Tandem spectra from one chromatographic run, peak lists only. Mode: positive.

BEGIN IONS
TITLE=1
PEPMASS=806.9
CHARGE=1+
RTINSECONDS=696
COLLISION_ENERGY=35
399.2 9
468.8 4
504.4 3
525.2 14
581.5 26
598.9 3
618.9 10
649.9 6
662.7 7
670.8 10
674.9 5
677.4 6
679.8 5
692.9 100
710.0 13
711.0 12
712.4 25
713.0 22
713.9 7
730.1 13
735.1 3
771.1 17
778.7 13
788.3 4
789.0 32
789.8 49
806.9 14
END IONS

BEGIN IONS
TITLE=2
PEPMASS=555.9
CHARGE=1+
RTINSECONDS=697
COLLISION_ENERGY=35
290.6 2
420.9 4
424.8 4
442.4 11
443.1 31
462.2 5
462.9 14
537.9 6
539.0 28
539.9 100
END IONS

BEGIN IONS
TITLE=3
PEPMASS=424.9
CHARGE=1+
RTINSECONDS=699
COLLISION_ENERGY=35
159.0 100
310.5 3
311.1 3
330.3 6
331.0 18
348.8 4
406.2 10
407.0 12
END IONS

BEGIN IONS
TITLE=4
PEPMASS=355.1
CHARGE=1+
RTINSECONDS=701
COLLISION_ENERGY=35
267.0 100
284.9 15
339.2 4
END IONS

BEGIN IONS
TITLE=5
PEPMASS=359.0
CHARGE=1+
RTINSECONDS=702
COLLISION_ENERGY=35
264.9 4
267.0 2
268.1 5
269.1 29
270.0 27
271.0 11
288.1 4
288.9 4
327.0 10
341.0 100
342.1 9
344.7 3
359.0 3
END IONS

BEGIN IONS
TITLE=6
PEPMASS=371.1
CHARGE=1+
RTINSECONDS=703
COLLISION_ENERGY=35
129.1 4
147.1 3
259.0 4
276.8 3
282.1 5
283.2 2
353.1 6
354.4 9
355.2 100
END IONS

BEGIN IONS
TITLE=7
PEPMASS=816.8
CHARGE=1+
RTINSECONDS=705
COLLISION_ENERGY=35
428.9 5
431.1 3
525.0 3
544.9 13
597.3 4
608.6 2
629.0 8
646.7 12
680.1 8
681.0 27
684.9 2
695.8 2
701.2 5
702.3 18
703.0 19
705.9 5
720.0 4
720.8 7
722.0 3
722.9 100
738.2 5
740.5 27
741.4 3
752.5 2
780.9 5
798.1 7
799.0 14
END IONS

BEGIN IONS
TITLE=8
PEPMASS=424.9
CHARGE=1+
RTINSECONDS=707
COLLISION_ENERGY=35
159.0 100
311.0 4
330.9 27
349.0 4
405.8 5
406.8 16
424.9 3
END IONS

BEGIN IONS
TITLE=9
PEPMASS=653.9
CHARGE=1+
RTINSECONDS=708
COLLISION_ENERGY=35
221.1 6
262.3 4
269.2 5
282.6 4
283.3 5
356.7 7
415.2 6
431.0 12
465.3 5
490.8 27
516.0 9
517.1 9
518.0 10
521.0 22
521.7 8
539.0 23
539.8 74
540.7 5
549.1 8
556.9 15
558.0 20
559.1 24
559.9 38
568.2 8
577.4 11
583.3 6
609.2 4
612.1 6
616.5 7
622.5 5
633.2 4
635.3 67
636.0 100
636.8 71
637.6 7
653.9 10
END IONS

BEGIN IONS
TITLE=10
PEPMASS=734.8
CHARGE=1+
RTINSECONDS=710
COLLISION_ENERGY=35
332.8 53
425.1 4
598.7 21
619.3 4
620.0 6
620.9 16
638.8 3
639.8 2
640.9 9
655.9 2
674.5 2
715.2 6
716.0 24
716.8 100
718.0 3
734.8 45
END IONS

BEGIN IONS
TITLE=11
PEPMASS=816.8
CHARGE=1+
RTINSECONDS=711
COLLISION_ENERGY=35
340.2 2
409.0 5
428.9 11
429.9 4
431.0 12
519.0 3
544.9 11
595.2 4
628.8 7
634.3 3
636.6 2
646.6 8
679.0 4
679.9 9
680.9 42
685.0 4
695.4 2
696.4 3
697.3 4
698.0 2
701.8 32
702.9 36
711.1 4
718.8 4
720.5 23
721.2 6
722.7 100
723.9 3
728.9 2
740.2 10
740.9 11
797.2 4
798.0 6
798.8 23
799.6 6
816.7 2
END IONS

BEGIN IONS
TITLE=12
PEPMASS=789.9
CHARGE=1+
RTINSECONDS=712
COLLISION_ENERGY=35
331.3 10
337.1 6
387.1 6
459.0 4
461.7 7
523.5 3
537.0 4
539.1 3
540.0 6
560.5 6
585.9 5
603.6 11
629.5 9
652.4 13
653.7 30
654.4 3
657.8 3
671.9 3
675.8 84
692.1 2
693.2 11
693.9 5
695.5 55
696.2 19
700.8 3
713.5 11
743.8 3
746.2 9
751.7 12
757.8 3
769.6 6
770.6 2
771.6 100
772.6 77
END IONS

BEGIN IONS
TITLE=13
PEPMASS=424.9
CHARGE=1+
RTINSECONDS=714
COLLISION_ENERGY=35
158.9 100
311.0 3
331.0 23
348.9 3
406.0 5
406.9 14
END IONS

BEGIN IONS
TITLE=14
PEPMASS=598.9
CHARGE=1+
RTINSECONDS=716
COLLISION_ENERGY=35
333.1 10
392.3 3
461.8 2
463.2 18
465.8 2
466.9 8
484.0 33
485.0 32
489.2 2
502.9 3
503.9 4
504.8 38
505.8 3
514.2 3
553.1 5
556.9 5
562.9 13
579.0 2
580.1 31
580.9 100
581.9 28
589.2 3
598.7 25
END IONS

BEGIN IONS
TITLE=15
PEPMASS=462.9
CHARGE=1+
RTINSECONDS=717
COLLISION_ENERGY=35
158.9 6
191.0 6
197.1 4
306.9 3
316.1 2
326.9 13
336.9 4
348.1 15
349.0 29
364.1 3
365.4 5
368.2 12
369.0 39
385.4 2
386.8 7
389.9 2
403.3 3
418.7 3
421.0 7
421.9 6
426.5 4
427.2 3
437.6 4
439.2 5
442.5 4
443.8 26
444.8 100
445.8 65
446.4 4
461.1 2
463.1 26
END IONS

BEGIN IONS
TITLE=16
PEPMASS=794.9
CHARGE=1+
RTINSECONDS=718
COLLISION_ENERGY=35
294.9 16
523.8 2
524.9 25
586.9 2
660.7 100
664.3 2
665.0 3
682.8 38
700.7 4
702.9 9
760.8 3
778.0 2
778.8 14
END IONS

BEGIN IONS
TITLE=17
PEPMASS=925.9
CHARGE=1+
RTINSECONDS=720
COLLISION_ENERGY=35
393.3 5
500.0 3
596.1 9
636.1 4
645.7 4
654.0 22
696.8 9
737.8 7
776.6 13
789.1 45
789.8 11
793.9 21
811.3 100
812.1 25
813.3 6
830.9 16
832.0 40
879.8 17
881.4 3
890.0 3
906.8 46
907.9 52
908.6 40
925.6 8
END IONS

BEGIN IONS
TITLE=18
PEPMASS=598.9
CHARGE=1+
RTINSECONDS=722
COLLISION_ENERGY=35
259.3 3
333.1 7
410.9 3
461.8 4
463.0 9
465.9 2
467.0 5
483.9 23
484.9 38
501.8 2
502.4 5
504.3 22
505.0 43
507.0 5
520.8 3
522.7 8
536.2 2
552.8 5
557.1 2
561.5 3
562.8 6
575.2 4
579.8 13
581.0 100
582.0 37
589.3 2
596.8 3
598.7 14
END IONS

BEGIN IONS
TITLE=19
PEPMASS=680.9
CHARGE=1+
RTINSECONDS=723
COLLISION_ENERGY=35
431.0 3
492.9 10
544.9 32
566.1 7
567.0 11
584.8 3
586.4 19
587.0 100
604.3 6
660.1 2
661.9 7
662.9 16
680.9 2
END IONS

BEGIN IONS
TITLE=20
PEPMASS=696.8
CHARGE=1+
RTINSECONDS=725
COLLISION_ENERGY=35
560.8 100
582.8 7
602.7 4
678.9 5
END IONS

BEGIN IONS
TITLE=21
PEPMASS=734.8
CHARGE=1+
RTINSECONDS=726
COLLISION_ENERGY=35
333.0 58
424.9 3
598.9 12
620.2 11
621.0 18
639.9 3
641.0 10
698.0 4
716.7 100
717.7 4
734.8 51
END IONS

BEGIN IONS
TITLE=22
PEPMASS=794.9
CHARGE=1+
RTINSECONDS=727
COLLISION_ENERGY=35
295.0 27
525.0 33
660.2 25
660.8 100
664.7 2
682.8 55
699.5 4
700.7 7
702.6 9
760.8 7
778.3 5
778.9 19
END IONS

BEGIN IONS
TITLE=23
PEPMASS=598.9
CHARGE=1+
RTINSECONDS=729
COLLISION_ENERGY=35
333.0 19
462.1 3
463.0 6
466.6 3
483.9 21
484.8 43
486.7 2
493.0 4
502.9 5
503.9 15
505.0 35
535.2 3
541.7 4
554.4 3
555.0 2
556.9 5
562.6 6
578.8 4
579.8 12
580.9 100
581.7 28
598.9 13
END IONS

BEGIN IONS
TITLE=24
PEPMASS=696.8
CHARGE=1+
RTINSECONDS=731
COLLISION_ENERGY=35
560.9 100
583.0 5
602.9 5
678.9 5
END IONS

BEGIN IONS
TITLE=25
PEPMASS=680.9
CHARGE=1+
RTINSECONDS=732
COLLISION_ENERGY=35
430.9 2
493.0 3
545.0 34
566.1 4
567.0 14
584.8 2
586.9 100
603.9 2
604.9 4
659.9 2
661.8 2
662.8 16
680.5 2
END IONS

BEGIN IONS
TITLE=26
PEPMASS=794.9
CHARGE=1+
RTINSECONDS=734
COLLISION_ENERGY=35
294.8 21
525.1 21
660.8 100
664.8 3
682.7 56
700.8 7
702.9 10
760.8 2
778.3 5
778.9 10
END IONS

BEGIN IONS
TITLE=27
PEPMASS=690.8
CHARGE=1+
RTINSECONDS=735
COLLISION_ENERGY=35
424.9 2
503.1 5
554.9 23
572.1 13
572.9 4
575.1 3
576.0 8
576.8 17
594.9 2
596.8 100
614.3 14
615.1 6
671.8 12
672.9 17
END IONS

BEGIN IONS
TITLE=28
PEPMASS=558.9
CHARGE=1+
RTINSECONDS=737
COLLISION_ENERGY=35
159.0 37
339.3 3
395.3 2
424.9 74
425.5 2
445.8 8
446.8 34
464.9 6
466.2 17
467.0 100
483.4 5
484.4 11
485.1 4
487.2 3
487.9 3
489.0 2
502.7 2
517.9 5
519.8 4
525.1 3
541.9 38
542.9 87
543.8 9
END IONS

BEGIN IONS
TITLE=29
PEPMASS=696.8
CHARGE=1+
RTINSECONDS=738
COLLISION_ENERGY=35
560.8 100
582.9 5
603.0 3
678.8 6
END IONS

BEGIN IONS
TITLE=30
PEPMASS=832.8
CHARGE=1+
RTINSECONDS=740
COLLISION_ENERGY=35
425.0 16
430.1 2
431.1 11
560.9 19
696.3 26
696.9 100
717.8 4
718.9 10
736.9 3
737.8 3
738.8 32
756.3 3
814.7 14
832.7 3
END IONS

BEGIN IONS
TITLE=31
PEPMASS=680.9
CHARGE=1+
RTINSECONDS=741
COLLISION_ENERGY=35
337.1 2
431.1 5
492.9 6
544.3 8
545.0 33
566.1 6
566.9 12
584.8 2
586.9 100
604.1 3
660.1 2
661.9 3
662.9 14
END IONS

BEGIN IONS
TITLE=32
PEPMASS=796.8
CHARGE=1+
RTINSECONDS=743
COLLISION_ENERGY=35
294.9 22
431.0 2
525.0 29
608.8 2
660.2 17
660.8 100
664.8 9
682.8 61
700.7 9
701.9 3
702.9 16
719.4 2
727.6 2
760.7 3
778.6 20
END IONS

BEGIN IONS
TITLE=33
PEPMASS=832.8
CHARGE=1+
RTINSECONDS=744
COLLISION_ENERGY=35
425.0 15
430.7 9
560.9 16
696.1 17
696.9 100
717.7 3
718.8 12
738.9 25
814.1 4
814.9 5
END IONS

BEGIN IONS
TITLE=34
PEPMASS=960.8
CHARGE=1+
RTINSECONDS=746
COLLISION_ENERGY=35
826.8 100
847.7 2
848.7 6
868.8 8
END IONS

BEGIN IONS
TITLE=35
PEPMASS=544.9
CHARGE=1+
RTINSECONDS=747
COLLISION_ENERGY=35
159.0 26
408.9 2
413.2 2
430.8 100
449.1 6
450.4 13
451.1 43
468.8 21
473.0 3
486.2 3
496.2 2
499.1 3
503.9 2
508.9 5
512.8 2
526.0 23
526.9 65
527.9 3
543.3 6
544.5 5
END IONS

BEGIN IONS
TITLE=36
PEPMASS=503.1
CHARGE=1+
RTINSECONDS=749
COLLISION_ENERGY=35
158.9 4
221.1 5
265.1 6
281.1 100
298.9 5
341.1 16
389.0 13
408.9 17
415.1 28
426.7 4
466.9 5
484.9 30
485.8 3
502.8 3
END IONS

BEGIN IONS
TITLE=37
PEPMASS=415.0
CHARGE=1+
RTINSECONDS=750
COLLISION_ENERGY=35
300.9 9
321.0 5
326.9 100
344.3 6
345.0 7
397.0 9
399.2 6
END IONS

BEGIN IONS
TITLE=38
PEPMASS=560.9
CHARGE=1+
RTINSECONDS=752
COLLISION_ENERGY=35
159.0 20
422.9 2
423.9 2
425.0 72
441.9 2
445.3 3
446.2 12
447.0 30
462.7 2
463.7 2
464.9 5
466.7 100
484.9 9
514.9 3
516.0 2
519.1 3
520.1 2
523.6 2
525.1 5
540.6 5
541.9 28
542.8 87
543.9 8
560.8 10
END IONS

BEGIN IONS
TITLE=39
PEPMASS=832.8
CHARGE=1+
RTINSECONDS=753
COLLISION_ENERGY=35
424.9 10
431.0 10
561.0 15
696.2 11
696.9 100
717.8 4
718.9 10
738.8 32
813.7 3
814.7 10
END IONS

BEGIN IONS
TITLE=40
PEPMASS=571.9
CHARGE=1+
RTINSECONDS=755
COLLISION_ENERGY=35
344.9 3
437.0 13
441.0 4
458.3 25
459.0 78
475.5 3
477.1 6
478.2 9
478.8 25
497.0 3
528.6 5
536.0 2
552.9 7
554.2 30
555.0 100
555.9 11
571.9 5
END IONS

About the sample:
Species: Homo sapiens
MS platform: Thermo LTQ XL
Study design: In-gel proteomic characterization of pooled exercise-induced sweat to deepen coverage of the sweat protein content. Pooled sweat was separated on two SDS-PAGE gels with different loading (peptide-based vs protein-based), and gel slices were analysed.
Treatment: exercise on treadmill
Fraction: gel slice F
Material: sweat
Method: gel loaded with 2ug_Protein
Data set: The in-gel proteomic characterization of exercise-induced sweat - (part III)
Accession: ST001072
